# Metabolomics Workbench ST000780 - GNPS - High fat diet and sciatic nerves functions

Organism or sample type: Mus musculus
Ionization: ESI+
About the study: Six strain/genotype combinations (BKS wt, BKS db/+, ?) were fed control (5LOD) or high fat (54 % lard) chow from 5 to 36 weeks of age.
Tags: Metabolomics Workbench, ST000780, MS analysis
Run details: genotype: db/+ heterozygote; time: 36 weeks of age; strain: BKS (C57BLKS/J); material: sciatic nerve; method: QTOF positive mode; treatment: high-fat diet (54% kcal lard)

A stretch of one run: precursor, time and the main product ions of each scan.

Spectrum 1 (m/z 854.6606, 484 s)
854.6658:100;
692.6519:43;
674.6431:29;
819.6860:16;
837.7028:10;
184.0733:9;
657.6354:5;
656.6284:3;
836.6867:3;
639.6371:1;
264.2654:1;
795.5245:1

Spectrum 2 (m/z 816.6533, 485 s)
816.6537:100;
184.0739:40;
798.6711:12;
185.0764:9;
814.0461:7;
636.6204:4;
125.0007:4;
618.6082:3;
184.9640:3;
552.4017:1;
86.0984:1;
184.8513:1;
633.5776:1;
635.6130:1;
186.0767:1;
654.6403:1;
617.6041:1;
264.2682:1;
265.2726:1

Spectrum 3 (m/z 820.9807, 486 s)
641.6270:100;
803.6747:82;
184.0736:65;
623.6154:52;
185.0768:25;
186.0776:25;
816.6486:20;
640.6216:19;
762.5897:16;
622.6116:10;
635.5910:6;
187.0820:6;
785.6469:5;
762.6251:4;
818.0364:4

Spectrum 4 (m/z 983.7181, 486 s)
789.6819:100;
983.7125:22;
184.0732:12;
788.6080:2

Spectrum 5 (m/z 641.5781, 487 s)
606.5451:100;
641.5797:55;
341.2947:40;
340.2918:38;
342.2993:22;
339.2845:16;
624.5547:8;
343.3122:7;
605.5367:5;
604.5397:5;
338.2808:4;
623.6158:4;
344.3138:3

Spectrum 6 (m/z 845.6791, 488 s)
845.6720:100;
666.6376:50;
828.6909:38;
648.6264:24;
184.0728:13;
787.6604:5;
185.0758:4;
660.5983:3;
810.6769:3;
186.0767:2;
630.6125:2

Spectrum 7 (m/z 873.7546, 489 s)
815.6960:100;
688.6288:60;
184.0733:20;
687.6310:5;
624.6301:3;
694.6606:3;
786.6789:2;
856.7091:2

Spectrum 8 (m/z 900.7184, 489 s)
842.6609:100;
900.7064:26;
715.6555:10;
184.0729:10

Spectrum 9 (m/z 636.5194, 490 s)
618.6179:100;
264.2683:50;
600.6082:11;
282.2806:9;
252.2682:4;
601.5215:4;
588.6136:3;
337.2742:2;
339.2883:2

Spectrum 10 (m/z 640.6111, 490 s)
605.5400:100;
342.3087:24;
339.2839:24;
341.3009:24;
338.2780:21;
340.2934:19;
343.3120:15;
337.2737:10;
623.5510:8;
604.5377:4;
603.5341:3

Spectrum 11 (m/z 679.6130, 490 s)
382.3034:100;
574.4877:86;
408.3201:65;
381.2988:63;
602.5217:62;
380.2877:56;
407.3155:46;
59.0632:46;
379.2844:44;
662.5455:31;
573.4897:10;
263.2349:9;
644.5330:5;
264.2418:5;
661.6406:5;
265.2574:4;
410.3468:3;
245.2274:3;
601.5209:3

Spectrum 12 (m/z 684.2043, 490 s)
684.2009:100;
429.0891:31;
341.0181:16;
355.0666:12;
221.0861:6;
281.0548:3;
207.0309:3;
266.9984:3;
295.1051:2;
400.9816:2;
359.0306:2;
147.0663:2;
574.5022:1;
489.0636:1;
474.9871:1;
355.0911:1;
503.1003:1;
400.9607:1

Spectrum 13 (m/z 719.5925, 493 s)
719.5842:100;
578.5213:22;
59.0636:10;
184.0744:10;
604.5515:8;
578.5504:5;
659.4827:3;
577.5234:2;
319.1932:1;
185.0770:1;
375.2390:1;
185.1028:1;
604.5104:1;
577.5540:1;
184.0951:1;
321.2160:1;
309.3011:1

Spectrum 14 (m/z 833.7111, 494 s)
833.7070:100;
654.6388:48;
816.6908:41;
184.0743:24;
636.6268:23;
815.6897:16;
690.6474:6;
651.6412:3;
671.6619:2;
653.6489:2;
798.6683:2;
633.6351:2;
775.6278:1;
618.6120:1;
669.6613:1;
670.6628:1;
266.2784:1;
652.6374:1;
648.6029:1;
650.6314:1;
813.6957:1

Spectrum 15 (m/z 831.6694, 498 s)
813.6890:100;
651.6385:29;
633.6287:25;
650.6365:14;
632.6246:13;
631.6203:11;
649.6321:11;
265.2725:9;
264.2689:7;
812.6855:5;
669.6495:5;
811.6843:5;
621.6269:4;
266.2753:4;
184.0735:4;
635.6412:3;
634.6375:3;
620.6220:2;
619.6222:2

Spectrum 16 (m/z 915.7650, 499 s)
810.6794:100;
915.7579:54;
648.6282:38;
630.6174:25;
828.6938:24;
816.6487:9;
264.2702:7;
618.6186:5;
857.6833:3;
666.6428:3;
632.6375:2

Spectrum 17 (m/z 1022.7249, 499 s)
1022.7170:100;
195.0358:37;
810.6820:19;
828.6951:10;
648.6291:5;
630.6178:4;
116.9678:2;
184.0728:1;
264.2683:1;
827.6846:1;
666.6402:1

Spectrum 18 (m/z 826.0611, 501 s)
807.6910:100;
645.6387:41;
262.2537:15;
627.6234:11;
263.2567:10;
264.2684:8;
766.6064:7;
808.6615:7;
685.6141:5;
626.6252:5;
630.6143:4;
664.6622:4;
644.6237:4;
663.6580:4;
646.6127:3;
642.6213:3;
184.0741:3;
646.6539:3;
276.2664:3;
277.2702:3;
280.2616:2;
644.6473:2

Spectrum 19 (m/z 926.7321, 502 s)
868.6783:100;
926.7331:20;
184.0735:9;
508.3662:7;
866.6367:5;
448.3472:3

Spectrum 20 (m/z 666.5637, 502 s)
666.5674:100;
648.6271:68;
631.5500:20;
264.2683:20;
630.6195:20;
393.3003:16;
575.5035:15;
369.3001:15;
342.3094:13;
649.5650:10;
343.3113:9;
341.3049:8;
364.2938:7;
618.6223:6;
252.2690:6;
365.2964:6;
547.4725:4;
363.2878:4;
407.3147:4;
282.2774:3;
395.3153:3;
561.4825:3

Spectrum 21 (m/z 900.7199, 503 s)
842.6599:100;
795.6865:70;
813.6964:43;
633.6351:26;
184.0733:11;
794.6891:11;
715.6587:9;
615.6285:8;
632.6320:8;
264.2679:7;
812.6918:4;
265.2705:3;
651.6458:3

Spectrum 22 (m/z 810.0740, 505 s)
630.6171:100;
792.6602:69;
264.2682:55;
792.7141:42;
421.3711:37;
618.6276:19;
669.6259:18;
632.6337:14;
390.2755:14;
600.6013:14;
648.6301:14;
184.0776:13;
252.2715:13;
419.3430:12;
392.2832:11;
648.6011:11;
662.5973:8;
794.7001:8;
669.6026:7;
418.3401:7;
612.5930:7;
612.6139:7

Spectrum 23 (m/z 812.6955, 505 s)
794.6780:100;
632.6277:75;
614.6177:38;
264.2674:21;
812.6886:15;
650.6392:15;
616.6355:12;
602.6207:11;
796.5281:8;
282.2785:8;
796.7473:6;
252.2682:6;
796.9582:6;
368.3883:5;
795.8680:5;
796.2873:5;
792.1387:4;
444.3309:2;
810.0889:2;
795.8987:2

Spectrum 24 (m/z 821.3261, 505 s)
794.6843:100;
632.6274:86;
614.6213:78;
264.2667:62;
616.6331:60;
602.6254:43;
282.2784:33;
368.3897:31;
252.2688:29;
602.5229:22;
522.3820:14;
523.3969:11;
521.3789:11;
444.3300:10;
762.6368:9;
641.6277:9;
524.3984:9;
772.6171:9;
184.0753:8;
265.2717:8;
292.2967:8;
804.7037:7

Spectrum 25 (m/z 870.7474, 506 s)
870.7430:100;
794.6863:39;
632.6335:17;
812.6954:11;
59.0630:5;
264.2700:4;
184.0738:4;
614.6249:4;
650.6437:3;
867.9559:2;
185.0758:1

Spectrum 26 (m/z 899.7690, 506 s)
794.6863:100;
812.6965:57;
632.6312:43;
899.7600:42;
841.7175:19;
264.2690:16;
614.6141:10;
650.6398:7;
184.0735:4;
839.6795:4;
602.6223:2;
616.6315:2

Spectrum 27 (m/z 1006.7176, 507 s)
1006.7247:100;
794.6851:47;
195.0363:32;
812.6981:21;
632.6348:17;
264.2686:4;
614.6235:3;
650.6455:3;
116.9687:2

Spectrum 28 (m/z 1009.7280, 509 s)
815.6969:100;
1009.7242:20;
184.0733:13

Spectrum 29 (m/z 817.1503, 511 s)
184.0751:100;
185.0780:19;
654.6667:16;
636.6567:13;
798.6920:6;
653.6620:5;
125.0015:5;
635.6540:4;
814.0791:2;
86.0989:2

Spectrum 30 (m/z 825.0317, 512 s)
644.6312:100;
264.2696:44;
662.6456:26;
646.6501:14;
632.6351:13;
806.6883:9;
252.2697:6;
683.5978:5;
398.3978:5;
278.2863:5;
781.5692:4;
282.2830:3;
806.6490:2;
645.6454:2;
380.3857:2
